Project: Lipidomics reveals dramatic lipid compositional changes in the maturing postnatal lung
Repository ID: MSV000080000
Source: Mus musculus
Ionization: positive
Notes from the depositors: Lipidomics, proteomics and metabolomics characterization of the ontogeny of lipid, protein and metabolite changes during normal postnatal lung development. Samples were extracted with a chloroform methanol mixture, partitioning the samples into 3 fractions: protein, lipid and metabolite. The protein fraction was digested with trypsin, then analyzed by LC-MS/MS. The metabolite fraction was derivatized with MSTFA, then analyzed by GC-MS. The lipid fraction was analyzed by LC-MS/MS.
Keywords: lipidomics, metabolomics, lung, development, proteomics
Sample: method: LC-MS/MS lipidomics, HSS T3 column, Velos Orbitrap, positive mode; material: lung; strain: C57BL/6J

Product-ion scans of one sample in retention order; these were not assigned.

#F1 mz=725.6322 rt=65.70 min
VS (50-100%)	364.194 365.221
S (15-50%)	361.302 362.242 439.440 606.661 666.490 707.581
M (4-15%)	269.195 408.448 409.396 410.471 422.983 427.372 428.349 601.622 605.610 620.703 665.868 708.712

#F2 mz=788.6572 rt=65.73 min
VS (50-100%)	184.057 647.658
M (4-15%)	185.046 392.414 770.736 771.618

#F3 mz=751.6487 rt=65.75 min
VS (50-100%)	364.241 365.225 733.566
S (15-50%)	184.039 387.293 388.249 390.122 523.461 524.554 610.401 627.599 708.439 734.660
M (4-15%)	266.136 329.190 347.259 362.279 366.329 385.362 391.101 393.448 400.142 412.339 433.396 454.414 478.484 495.586 521.775 552.401 577.423 578.646 628.484 663.694 674.370 692.566

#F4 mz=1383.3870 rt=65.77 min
VS (50-100%)	1335.406
S (15-50%)	356.271 357.106 430.087 431.184 835.296 1318.589 1349.036 1349.842 1351.085 1352.358
M (4-15%)	324.955 432.305 446.268 504.965 747.667 873.467 1026.011 1334.788

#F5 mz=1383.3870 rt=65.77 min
VS (50-100%)	355.130 1333.170 1334.335
S (15-50%)	341.001 429.038 430.216 503.152 1348.389
M (4-15%)	371.129 445.047 577.279 750.672 874.196 1092.691 1096.507

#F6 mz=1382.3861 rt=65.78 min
VS (50-100%)	1333.294
M (4-15%)	325.048 341.091 355.134 429.187 1347.110

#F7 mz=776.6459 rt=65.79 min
VS (50-100%)	183.965
M (4-15%)	392.235 549.485 652.628 759.645

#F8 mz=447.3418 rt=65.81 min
VS (50-100%)	141.070 289.051
S (15-50%)	85.093 99.042 307.124
M (4-15%)	148.942 431.089

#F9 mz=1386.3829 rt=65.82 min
VS (50-100%)	1337.390
S (15-50%)	1336.602 1351.347
M (4-15%)	340.927 342.054 355.122 357.205 429.036 430.056 431.037 503.353 504.042 505.105 1326.067 1350.215 1353.055 1368.315

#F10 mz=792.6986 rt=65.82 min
VS (50-100%)	184.072
S (15-50%)	100.112 185.076
M (4-15%)	186.077

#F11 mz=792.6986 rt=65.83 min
VS (50-100%)	651.553
S (15-50%)	184.006
M (4-15%)	185.012 364.358 411.396 536.529 607.589 668.644 676.659 774.692

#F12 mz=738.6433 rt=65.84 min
VS (50-100%)	438.330 439.350 466.386 467.367 549.430 577.509 605.521 721.615
S (15-50%)	437.372 440.367 441.351 465.399 492.396 493.386 548.447 576.506 604.526
M (4-15%)	264.220 464.358 491.413 494.458 495.400 520.471 521.479 547.514 551.474 575.497 597.455 603.520 614.695 720.707

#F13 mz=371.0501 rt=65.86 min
VS (50-100%)	328.945 355.010
S (15-50%)	194.962 353.010
M (4-15%)	147.005 259.107 268.811 283.087 286.981 294.928 311.005

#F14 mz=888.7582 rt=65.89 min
VS (50-100%)	589.503 591.543 871.700
S (15-50%)	575.537 601.559 615.528 617.547
M (4-15%)	573.511 577.610 853.796

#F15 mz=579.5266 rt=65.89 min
VS (50-100%)	239.190 267.158
S (15-50%)	137.060 151.120 240.150 249.267 265.163 266.169
M (4-15%)	122.992 125.094 165.161 221.190 241.202 247.144 248.159 314.271 321.270 322.312 323.290 505.600

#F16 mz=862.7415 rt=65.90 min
VS (50-100%)	589.515 591.512
S (15-50%)	563.471 565.491 575.516 845.739
M (4-15%)	517.407 549.522 561.546 577.538 597.540 617.501

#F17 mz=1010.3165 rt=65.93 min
VS (50-100%)	236.996
S (15-50%)	237.979
M (4-15%)	311.096 311.978 355.074 356.047 371.044 372.085 385.117 428.980 445.182 460.103 534.100 608.212 682.259 756.322 904.289 979.406

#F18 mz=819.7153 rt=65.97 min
VS (50-100%)	184.017
S (15-50%)	184.997
M (4-15%)	186.025 801.753

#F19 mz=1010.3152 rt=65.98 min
VS (50-100%)	237.030
S (15-50%)	311.061
M (4-15%)	281.111 341.039 355.078 371.050 385.144 429.164 445.178 459.133 533.127 607.217

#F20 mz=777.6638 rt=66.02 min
VS (50-100%)	184.072
S (15-50%)	146.981 185.076
M (4-15%)	124.999 186.076 654.611

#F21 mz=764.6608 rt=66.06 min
VS (50-100%)	184.072
S (15-50%)	185.076 465.385 466.394 467.398
M (4-15%)	186.076 464.379 492.409 493.413 574.488 575.490 602.521 603.523 640.594

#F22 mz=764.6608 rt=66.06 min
VS (50-100%)	575.529 603.585 747.694
S (15-50%)	464.422 465.406 466.412 467.414 492.446 493.448 574.536 577.539 602.582
M (4-15%)	184.024 463.396 491.462 520.496 521.486 547.492 549.510 573.519 576.548 623.529 640.616 729.788 747.034 764.656

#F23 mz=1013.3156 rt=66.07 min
VS (50-100%)	237.078
S (15-50%)	238.078 239.074
M (4-15%)	223.063 303.145 312.094 435.424 525.280 580.506 691.449

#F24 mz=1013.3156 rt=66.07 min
VS (50-100%)	236.956
S (15-50%)	238.017 239.138
M (4-15%)	207.092 208.034 250.812 267.011 311.126 312.093 313.067 341.012 355.061 356.069 371.003 373.117 387.029 431.024 460.145 521.264 533.077 607.133 684.210 756.852 758.239 829.896 831.009 906.231 954.025 980.536 981.533

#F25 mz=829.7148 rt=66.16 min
VS (50-100%)	184.004
S (15-50%)	688.646 811.801
M (4-15%)	573.439 575.505 602.654 799.822 812.714

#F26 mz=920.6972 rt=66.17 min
VS (50-100%)	639.556 735.686
S (15-50%)	319.196 575.571 577.545 601.578 603.636 623.522 637.546 638.499 640.530 641.507 838.792 857.754
M (4-15%)	321.202 576.440 578.599 591.622 605.676 606.540 619.466 620.678 621.546 622.510 625.592 634.668 647.465 663.481 664.615 665.478 779.961 835.730 861.764 885.773 902.814 903.766

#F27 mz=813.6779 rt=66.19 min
VS (50-100%)	184.007
S (15-50%)	795.664
M (4-15%)	796.627

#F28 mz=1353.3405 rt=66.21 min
VS (50-100%)	341.113 355.051 371.126 429.129 430.082 445.135
S (15-50%)	325.040 326.898 342.034 356.130 371.956 446.139 447.027 476.225 504.149 519.047 632.696
M (4-15%)	281.043 326.032 328.081 415.011 444.398 520.038 667.358 668.246 741.203 965.228 989.760 1149.974 1195.242 1335.315

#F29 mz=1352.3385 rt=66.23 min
VS (50-100%)	355.100
S (15-50%)	324.969 341.130 371.141 429.136 445.112 519.193
M (4-15%)	281.921 356.660 414.817 559.367 650.855 727.462 757.677 768.803 799.119 972.198 1055.535 1293.129 1295.144 1317.970

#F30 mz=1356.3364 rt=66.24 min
VS (50-100%)	341.265 355.073 357.055 447.070
S (15-50%)	281.019 327.943 342.146 356.101 430.160 430.994 445.058 504.194 506.229 521.197 612.561 757.426 1337.467
M (4-15%)	358.152 373.954 505.073 520.146 522.115 594.952 598.824 653.237

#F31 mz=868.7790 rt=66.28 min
VS (50-100%)	184.025 727.696
S (15-50%)	613.552 683.710 809.642
M (4-15%)	321.268 549.528 551.383 552.402 553.600 587.565 589.546 594.629 595.532 597.616 612.447 615.498 625.655 641.615 825.768 833.883 850.832 851.827

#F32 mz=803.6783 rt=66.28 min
VS (50-100%)	183.974
M (4-15%)	184.980 662.555 785.682 786.718

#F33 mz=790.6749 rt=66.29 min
VS (50-100%)	773.670
S (15-50%)	184.020 492.441 493.434 601.546
M (4-15%)	491.407 494.513 575.519 600.541 603.558 605.682 649.550 755.658 772.757

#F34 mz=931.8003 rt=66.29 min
VS (50-100%)	602.544 631.554 632.577 899.761 914.790
S (15-50%)	601.553 603.585 630.521 633.502 634.495 649.589 871.826 896.836 913.812
M (4-15%)	551.538 577.445 600.750 604.549 607.562 608.590 629.576 635.422 636.701 647.564 658.577 661.650 675.599 679.461 832.796 841.650 868.629 871.119 872.585 882.849 895.839 913.068

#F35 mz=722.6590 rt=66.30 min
VS (50-100%)	184.072
S (15-50%)	185.075
M (4-15%)	123.116 167.112 186.076 235.230 254.758 333.212 373.860 434.421 610.618

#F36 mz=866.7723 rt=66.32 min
VS (50-100%)	184.072
M (4-15%)	95.984 106.888 128.153 143.945 146.981 224.276 236.988 283.218 292.848 362.227 516.888 576.022 660.282 683.576 770.875

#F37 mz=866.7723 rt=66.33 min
VS (50-100%)	551.548 592.586 593.602 807.612 849.814
S (15-50%)	184.064 550.585 566.559 567.570 577.474 578.557 579.582 725.789 808.786 849.089
M (4-15%)	549.513 552.419 565.640 570.587 571.529 575.607 591.696 594.690 595.623 599.508 611.570 620.548 621.557 681.682 683.679 831.807

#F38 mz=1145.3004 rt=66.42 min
VS (50-100%)	237.078
S (15-50%)	238.078
M (4-15%)	223.062 239.074 311.096

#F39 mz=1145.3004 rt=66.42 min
VS (50-100%)	237.009
S (15-50%)	238.006 281.068 311.140 355.105 357.088 371.190 429.112 430.035 445.063
M (4-15%)	239.068 266.969 312.150 313.160 326.942 341.011 341.994 355.893 373.132 385.204 431.106 447.176 459.240 503.114 519.163 520.169 521.139 533.319 535.189 608.218 609.215 682.015 683.092 757.259 831.335 1113.210

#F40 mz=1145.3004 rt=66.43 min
VS (50-100%)	237.008
S (15-50%)	238.086 281.005 311.074 355.105 370.955 430.088 459.242
M (4-15%)	250.995 265.012 267.081 282.051 312.077 341.019 341.937 356.089 372.037 385.073 386.206 429.059 445.125 446.139 460.221 503.062 504.100 533.147 534.141 607.099 608.192 681.376 682.401 755.167 756.396 829.259 830.283 1112.252
